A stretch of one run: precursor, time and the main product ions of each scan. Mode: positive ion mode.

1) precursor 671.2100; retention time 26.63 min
strong (>30%): 573.5842 652.7872 653.9001 572.8187 590.4413
medium (5-30%): 608.5292 551.7069 583.3534 611.3184 437.4053 597.3030 643.6603 615.4463 539.3212 272.2507 415.2901 662.0349 530.4025

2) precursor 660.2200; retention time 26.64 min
strong (>30%): 373.0666 375.0832 374.0716 597.2134 449.0945 447.1887
medium (5-30%): 357.0393 372.0742 225.0288 359.0315 358.0626 371.0322 448.1308 223.0515 208.9884 642.4103 596.2048 356.0500

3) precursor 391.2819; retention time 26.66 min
strong (>30%): 279.1439 148.9742 113.0415 261.0815
medium (5-30%): 167.0449 373.3972 233.0635 85.0565
weak (<5%): 251.1160 289.1699 374.2304

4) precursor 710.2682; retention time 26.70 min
strong (>30%): 692.6895 647.2515 665.5890 629.5499 525.5319
medium (5-30%): 625.2726 648.6777 371.1554 693.6322 637.3577 652.5455 580.4933 574.4430 543.6539 569.5325 651.2025 450.3712 297.3303

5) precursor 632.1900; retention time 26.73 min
strong (>30%): 373.1054 597.2213 375.1586 614.5387 613.5929
medium (5-30%): 374.2119 225.0707 615.3851 574.5027 447.1993 209.1932 226.0905 596.2183 371.3080 223.0627 347.3505 357.1396 372.2259

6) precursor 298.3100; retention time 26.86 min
strong (>30%): 280.2018 281.2277 253.0960
medium (5-30%): 239.2860 263.1165 252.2362 256.1733
weak (<5%): 238.1940 220.1625 209.1916 253.9712 240.1438 264.1772 282.1687 210.2038 233.2589

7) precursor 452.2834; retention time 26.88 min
strong (>30%): 407.2780 434.4805
medium (5-30%): 435.3412 389.3807 392.3144 433.5227 408.0730
weak (<5%): 394.2952 258.3262 443.2036 279.2228 391.4461 410.4858 444.3920 416.4474 369.0331 113.1267 390.3928

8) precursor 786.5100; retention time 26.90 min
strong (>30%): 601.5533 184.0119
medium (5-30%): 768.7329 727.4663 645.4370 769.6456
weak (<5%): 600.7793 768.0610 599.5564 699.5684 688.7491 602.5800 728.6072 614.6765 730.4781 207.9346 579.7700 724.7145

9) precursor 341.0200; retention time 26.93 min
strong (>30%): 285.2397 323.3134 281.2590 267.2952 137.0779 325.0922
medium (5-30%): 295.2356 81.0859 299.2585 111.1244 322.3458 151.0657 249.2058 123.1030 325.9962 211.1296 296.3333 83.1103

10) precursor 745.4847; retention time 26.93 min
strong (>30%): 184.0722 219.1727
medium (5-30%): 461.2045 745.4766 185.0759 463.2146 465.2247 537.8477 365.1298 99.0735 523.0297 118.0505 306.9467 474.4396 396.8481 90.0592

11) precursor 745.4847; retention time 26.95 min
strong (>30%): 219.1128 728.2500
medium (5-30%): 672.2830 203.1038
weak (<5%): 604.5034 729.0297 616.4498 184.0024 726.8511 647.6329

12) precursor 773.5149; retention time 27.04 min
strong (>30%): 184.0719 219.1726
medium (5-30%): 185.0756 506.9402
weak (<5%): 465.4000 593.2353 619.6001 388.8233 187.2022 528.0561 214.2574 126.8500 374.0080 167.8585 140.1454 188.9799 177.9171 95.8782

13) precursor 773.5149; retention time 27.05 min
strong (>30%): 219.1083 755.6119 675.5815
medium (5-30%): 184.0057 756.6016 713.2666 737.4989 714.4784 203.0960 632.5811 715.4932 727.9955 599.6033 364.3178 728.6244 588.5754 653.6990 367.1738

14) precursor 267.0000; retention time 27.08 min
strong (>30%): 249.2374
medium (5-30%): 211.1555 231.2433 169.0667 155.0595 209.1760 123.1383 221.1439 239.1881 248.1765 207.1348 137.1012 225.1427 193.1269 121.1024
weak (<5%): 151.1334 191.0089 165.0858

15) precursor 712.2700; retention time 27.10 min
strong (>30%): 694.5233 654.3801 614.6096 695.4709
medium (5-30%): 613.2549 631.6597 693.5767 518.3555 571.6080 653.5437 649.3176 467.2410 440.3658 667.4994 223.0028 435.3813 524.7445 683.2524

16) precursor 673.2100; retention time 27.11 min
strong (>30%): 638.3814 655.4152 656.4854 615.1925 575.5365 654.5140 484.4186
medium (5-30%): 399.2548 543.5287 637.5026 400.3354 585.4450 628.5300 610.3574 586.4681 574.6122 195.1196 578.1503

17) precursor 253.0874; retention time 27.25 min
strong (>30%): 211.0236 235.1696 195.0375 59.0588
medium (5-30%): 217.1815 193.0460 179.2039 197.2022 207.2628 151.1096 236.0696 135.1589 177.1850 137.1405
weak (<5%): 123.1416 169.1130 193.9038 175.1246

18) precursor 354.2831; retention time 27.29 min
strong (>30%): 103.0862 175.0456 337.2238
medium (5-30%): 266.9121 336.2617
weak (<5%): 309.1265

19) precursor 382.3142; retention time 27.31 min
strong (>30%): 103.0392 175.0192 364.2903
medium (5-30%): 337.2198 365.2173 323.2641 346.3544 322.2574 100.1293
weak (<5%): 347.3242 311.2635 336.2481 319.2412 284.1709 123.0687 296.1003 326.3704 197.1209

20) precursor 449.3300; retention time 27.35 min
strong (>30%): 431.3064 404.2127 389.2844 393.1713 433.1436
medium (5-30%): 432.5048 391.2626 291.1844 285.0911 413.4053 337.2081 123.0210 141.0202 371.3973 290.2128 417.4887 368.3841 263.1437

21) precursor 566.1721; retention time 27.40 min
strong (>30%): 521.2635 548.5173 549.4197 503.5131
medium (5-30%): 547.5105 506.4705 281.0646 372.0222 468.4625 508.3925 505.6779 520.5058 299.2445 461.2258 467.4377 296.9599 445.1329 490.3727

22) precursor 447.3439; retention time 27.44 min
strong (>30%): 289.0444 141.0449 431.0777 307.1192
medium (5-30%): 429.3006 335.1710 85.0945 99.1310 148.9950 166.9215 402.2977 279.0599 430.3409 387.1653 287.9309
weak (<5%): 438.7712 411.3001 401.4691

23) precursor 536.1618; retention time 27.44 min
strong (>30%): 299.0600 281.0494 149.0439 415.0341
medium (5-30%): 344.9741 359.0264 167.0543 221.0828 417.8550 223.0621 341.0161 476.8680 326.9636 239.0934
weak (<5%): 147.0645 225.0415 320.9177 358.8414

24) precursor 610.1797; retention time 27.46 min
strong (>30%): 355.0677 285.0080
medium (5-30%): 221.0828 299.0600 149.0440 281.0495 239.0933 400.9827 415.0340 266.9974 418.9922
weak (<5%): 344.9739 167.0542 225.0416

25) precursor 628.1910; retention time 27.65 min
strong (>30%): 341.3008 342.2961
medium (5-30%): 610.5400 611.4890 565.5500 609.6284 371.1747 547.5271 203.1362
weak (<5%): 583.4222 445.0429 269.3269 455.1695 564.5782 511.3709 582.4929 593.4071 529.3700

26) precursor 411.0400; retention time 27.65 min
strong (>30%): 217.0167
medium (5-30%): 329.2409 175.0145 327.0768 231.0771
weak (<5%): 312.3601 369.1243 104.9920

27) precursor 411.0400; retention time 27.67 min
strong (>30%): 216.9315 355.1765
medium (5-30%): 329.2250 393.2272
weak (<5%): 392.2861

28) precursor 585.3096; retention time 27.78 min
strong (>30%): 195.0026 567.4643 522.4989 540.4210 568.4597
medium (5-30%): 527.4447 504.4461 566.7795 525.3944 487.2333 221.0444 509.5139 491.5444 455.4012 542.8353 526.7451 367.2581 365.2408

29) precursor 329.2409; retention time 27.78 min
strong (>30%): 329.2412 98.9837
medium (5-30%): 195.0348 268.2617 116.9674
weak (<5%): 255.1182 183.0612 174.9912 197.0763 187.1104 184.8553 123.0406 137.0566

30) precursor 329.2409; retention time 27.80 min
strong (>30%): 252.9307 250.9886
medium (5-30%): 311.1004 268.1851 175.0503 255.1643 312.1882 284.2619 209.1328 177.0027 269.0559 197.1583
weak (<5%): 195.0612 183.0471 293.1095 287.0779 203.1290 187.0798

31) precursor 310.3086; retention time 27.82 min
strong (>30%): 292.1701 293.2582 265.1746
medium (5-30%): 251.2198 222.1983 269.0440 275.3184 268.0389 123.1196 237.1158 250.1878 274.1348 294.2260 221.2252 198.1445 205.1696 253.2670 184.9799

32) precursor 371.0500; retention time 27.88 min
strong (>30%): 195.0349
medium (5-30%): 116.9675 329.0057 310.9953 268.9483 371.0526
weak (<5%): 353.0417 159.0139 192.8964 118.9831

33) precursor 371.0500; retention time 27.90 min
strong (>30%): 328.9772 355.1410 259.1155
medium (5-30%): 353.1135 194.9795 311.0778 294.9366 241.0940 146.9831 128.9673
weak (<5%): 354.1657 325.1949 237.1228 312.1598 286.9732 111.0606 203.0568 326.2138

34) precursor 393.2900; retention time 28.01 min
strong (>30%): 281.1633 150.0005 280.1739 148.9895 150.9978 113.1048
medium (5-30%): 114.1022 263.1857 279.1972 168.0108 375.3271 262.1827 167.0173 169.0421 155.0000 261.1975 115.1073
weak (<5%): 239.2959

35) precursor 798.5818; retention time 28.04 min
strong (>30%): 184.0720
medium (5-30%): 207.9964 639.5136 185.0761 216.9723
weak (<5%): 100.1117 464.5578 135.9125 119.0860 632.8746 432.7856 149.1073 305.2208 143.0575

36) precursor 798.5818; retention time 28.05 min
strong (>30%): 780.5580 613.5435 657.6063
medium (5-30%): 739.5875 435.2819 755.4424 781.5592 513.3663 184.0667 711.5875 735.5636 738.5060 491.9588 701.7894 740.6755 713.5697 639.6754 763.4854

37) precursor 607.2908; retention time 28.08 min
strong (>30%): 413.2421
medium (5-30%): 216.9236 323.1866

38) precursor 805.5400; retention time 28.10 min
strong (>30%): 414.3164 415.3329 413.3272
medium (5-30%): 620.6815 746.6021 787.6476
weak (<5%): 606.6873 719.5283 760.5161 720.5520 786.9464 745.7244 747.5249 184.0871 788.8120

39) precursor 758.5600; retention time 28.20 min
strong (>30%): 184.0075
medium (5-30%): 281.0484 503.1093 699.5681 429.2127 740.5338 504.1881 758.5638
weak (<5%): 341.1149 355.1333 184.8205 741.5773 698.6660 713.4888 282.0733 430.2156 575.4622 415.1098

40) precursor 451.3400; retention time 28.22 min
strong (>30%): 433.3584 406.3285
medium (5-30%): 391.4012 434.3744 392.3083 369.2428 395.1866 245.1003 393.2719 377.3869 415.3980 408.3542 335.3423 416.3694 123.1451 405.3594
weak (<5%): 370.4232 280.2324

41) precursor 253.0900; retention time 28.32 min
strong (>30%): 235.1984 211.0674 195.0888
medium (5-30%): 217.1742 193.0994 207.2237 179.1501 141.0959 197.1943 153.1731 165.1831 175.0878
weak (<5%): 147.1626 125.0551 169.0922 236.1161 137.1541 155.1574

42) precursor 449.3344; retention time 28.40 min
strong (>30%): 431.3887 404.3291
medium (5-30%): 433.2105 389.4482 393.2795 386.3155 391.3895 291.1997 290.3434 403.4716 361.4183 371.4104 413.2420 438.3994 390.4121 387.2265 368.3084 405.3884

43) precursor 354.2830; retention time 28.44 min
strong (>30%): 103.0393 175.1111 337.2639
medium (5-30%): 336.3636
weak (<5%): 309.2848 267.1169

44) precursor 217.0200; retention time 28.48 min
strong (>30%): 199.0813 175.9425 157.0944 155.0127 172.9831
medium (5-30%): 158.0604 198.2242 147.0192 161.0830 189.0289 175.0612 128.1254 129.0429 133.0859 115.0026 200.1356 173.8432
weak (<5%): 110.9828

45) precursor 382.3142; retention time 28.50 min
strong (>30%): 103.0470 175.0623 364.2889 323.2613
medium (5-30%): 337.2497 322.2747 341.2382 365.4366 346.3867 319.2816
weak (<5%): 311.2956 347.2594 294.0751 307.2328 353.4070 252.2801 336.3664 295.0044

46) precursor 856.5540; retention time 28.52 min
strong (>30%): 769.4688 184.0720
medium (5-30%): 485.2000 305.9783 465.2313
weak (<5%): 207.9960

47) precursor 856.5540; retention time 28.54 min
strong (>30%): 769.5192
medium (5-30%): 671.5436 838.5322
weak (<5%): 770.5950 572.2211 305.9129

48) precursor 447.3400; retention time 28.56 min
strong (>30%): 289.0726 141.0346 431.0289 307.1219
medium (5-30%): 429.2292 99.0934 402.2994 384.2086 148.9995 387.1310 389.0059
weak (<5%): 401.6530 335.1971 342.9901 122.9661 403.2045 275.2657 151.1560

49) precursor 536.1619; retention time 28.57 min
strong (>30%): 299.0601 281.0495 149.0439 415.0343
medium (5-30%): 344.9741 359.0265 167.0543 221.0829 223.0620 341.0156 417.8542 476.8678 326.9641 239.0936
weak (<5%): 147.0648 225.0412 320.9183 355.0678

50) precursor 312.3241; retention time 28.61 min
strong (>30%): 312.3194 294.2164
medium (5-30%): 267.1263 295.1764 252.1819 253.2429 284.2956 276.1704 270.2226 256.2177 123.0665
weak (<5%): 152.0984 249.2139 269.1675 254.1013 234.2968 98.0592 209.0910

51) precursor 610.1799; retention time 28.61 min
strong (>30%): 285.0077 355.0674 221.0826 149.0438 299.0597
medium (5-30%): 281.0493 400.9820 239.0932 418.9924 266.9968 344.9737 167.0543 225.0410 415.0331
weak (<5%): 268.9769 147.0643 326.9625 184.0724

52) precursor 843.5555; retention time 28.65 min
strong (>30%): 658.6027 219.1161 770.6730 825.6013
medium (5-30%): 780.5820 552.4617 334.2112 657.6677 758.7886 656.7737 756.5442 659.3673 362.2096 807.3938
weak (<5%): 559.3275 203.1321 636.6382 755.5479

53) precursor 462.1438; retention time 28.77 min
strong (>30%): 445.1425
medium (5-30%): 444.4400 417.2782 399.2750
weak (<5%): 443.4520 402.2839

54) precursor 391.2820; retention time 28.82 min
strong (>30%): 279.0784 148.9190 113.0339
medium (5-30%): 260.9944 166.9547
weak (<5%): 233.1209 373.3044 289.0970 279.9454

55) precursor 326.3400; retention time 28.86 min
strong (>30%): 250.9689 308.2913 309.1924
medium (5-30%): 281.0898 266.1408 284.1942 175.0639 267.1691 290.3449 163.1679 183.0286 252.0899 227.2066 269.1142 281.9284 291.1965 125.0741
weak (<5%): 298.3206

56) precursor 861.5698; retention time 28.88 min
strong (>30%): 592.2512
medium (5-30%): 676.6100 774.6492 648.2202 498.2905 843.5046 486.3098 844.5424
weak (<5%): 219.0661 704.4108 213.0587 802.7461 654.5640 643.5007 775.4819 554.4858 731.2996 630.4786

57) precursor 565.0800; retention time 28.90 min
strong (>30%): 371.0429 547.4740
medium (5-30%): 546.6401 505.4262 548.4202 477.0929 501.5359 520.4091 504.3043 435.4052 528.8604 506.6508
weak (<5%): 475.1479 480.1374 519.3155 491.8362 508.2106 349.1326

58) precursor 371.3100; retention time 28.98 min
strong (>30%): 259.1800 329.0136 241.1343 129.0126
medium (5-30%): 147.0047 355.1017 353.1120 195.0087 311.1508
weak (<5%): 111.0055 294.9977 259.9647 329.9166

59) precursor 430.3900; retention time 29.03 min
strong (>30%): 297.2883 174.1531 320.9308
medium (5-30%): 342.0730 318.9258 412.3767 385.2574 367.2582 343.0473 298.1571 413.3134 341.0490
weak (<5%): 156.0817 208.8972 210.9563

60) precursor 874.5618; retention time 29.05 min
strong (>30%): 689.6577 787.4695
medium (5-30%): 856.7177 590.2472 814.6425 857.7384 831.9133
weak (<5%): 816.7300 728.8817 617.6560 815.8679 789.4985 589.0139 837.9982 800.7361 812.9972 687.6224 768.6937

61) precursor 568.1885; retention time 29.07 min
strong (>30%): 519.1459 371.0921 523.3624
medium (5-30%): 505.5407 550.5030 551.4683 510.4622
weak (<5%): 533.3918 487.4614 524.4801 508.3597 549.3078 520.0941 503.1721 323.3293 445.3353 405.3689

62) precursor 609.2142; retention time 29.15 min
strong (>30%): 591.4982 590.6478 563.5080
medium (5-30%): 551.5397 479.2329 545.6048 564.5880 549.5686 592.4504 492.5319 535.4554 572.9312 521.1234 581.3196 421.4039 251.1438 511.4244 550.6002

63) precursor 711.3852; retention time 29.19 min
strong (>30%): 693.6300 613.5637 653.4974 648.5590 607.4327 694.5367
medium (5-30%): 521.3818 666.6682 651.5562 392.9690 655.4792 605.6271 319.1638 591.5459 665.9528 630.5286 675.5192 547.5020

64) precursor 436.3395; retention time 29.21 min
strong (>30%): 100.1116 149.0223
medium (5-30%): 98.9837 436.3424 167.0337 292.2813 207.8605 276.2296 132.0281 357.6696 290.2198 396.3279
weak (<5%): 354.3471 133.9937

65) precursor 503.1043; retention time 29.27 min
strong (>30%): 149.0440 299.0599 281.0494 344.9740 415.0340
medium (5-30%): 167.0542 359.0255 221.0827 341.0157 326.9636 239.0929 147.0641
weak (<5%): 100.1114 409.4904 426.2066 102.9794 411.0016

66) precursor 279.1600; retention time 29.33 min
strong (>30%): 204.9864 261.1475
medium (5-30%): 148.9655 167.0163 243.1761
weak (<5%): 262.1833 223.1862 221.1336 219.2751 233.1457 251.1823 206.0555 235.1946

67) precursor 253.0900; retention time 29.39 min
strong (>30%): 235.1776 211.0238 195.0966
medium (5-30%): 217.2273 193.0829 207.2071 169.0659 197.1260 111.1155 137.1731 177.1506
weak (<5%): 151.1649 165.1881 155.1393 211.9792 193.9473 99.0883 189.2002

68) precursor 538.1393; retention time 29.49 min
strong (>30%): 419.8502 478.8625 322.9129 301.0574 149.0440
medium (5-30%): 299.0601 283.0471 417.0328 304.9025 360.8368 281.0497 300.0612 453.8551 479.8664 436.8528 263.9001 346.9712 282.0495

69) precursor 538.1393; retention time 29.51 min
strong (>30%): 521.1503 505.0536
medium (5-30%): 520.5333 283.0098 281.0517 478.8948 493.4249 475.3626 519.6671 282.0359
weak (<5%): 419.9287 477.9691 477.2391 479.9688

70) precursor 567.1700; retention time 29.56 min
strong (>30%): 549.5424 522.3143
medium (5-30%): 521.4839 509.4163 548.5856 507.3412 299.1064 184.1346 508.5069 367.4163 550.4246 411.4392 503.8854 504.5220 531.5930 281.0929 491.2847 407.8725

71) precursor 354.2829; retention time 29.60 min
strong (>30%): 103.0592 175.0912 337.2477
medium (5-30%): 336.3470
weak (<5%): 266.9628 309.3056

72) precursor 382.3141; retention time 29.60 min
strong (>30%): 103.0749
medium (5-30%): 382.3119 301.3014
weak (<5%): 318.1612 234.1988 214.2409 323.3295 149.0634

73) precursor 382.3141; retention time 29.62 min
strong (>30%): 103.0336 175.0187 364.2250 337.2512
medium (5-30%): 365.2761 323.2763 336.2129 322.2056
weak (<5%): 347.1447 308.1847 119.0353 284.2900 346.2808 277.1843 324.1352 100.1037 111.1030 319.2479

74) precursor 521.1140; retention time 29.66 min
strong (>30%): 503.3731 281.0407 502.5013 222.9986 505.1357 297.0517
medium (5-30%): 475.3345 476.3618 298.9939 463.3001 504.2616 283.0551 461.4670 366.4470 485.5306 462.3654 484.4083 457.3551

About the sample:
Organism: Mus musculus
Instrument: LTQ Orbitrap Velos
Study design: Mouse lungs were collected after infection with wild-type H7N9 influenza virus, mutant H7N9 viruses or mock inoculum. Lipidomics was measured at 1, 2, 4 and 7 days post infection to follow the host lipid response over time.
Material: lung
Method: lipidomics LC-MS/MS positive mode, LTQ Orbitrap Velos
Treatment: mock infection (PBS)
Time: 2 days
Study: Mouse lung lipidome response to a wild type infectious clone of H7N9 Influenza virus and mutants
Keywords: omics, lipidomics, H7N9
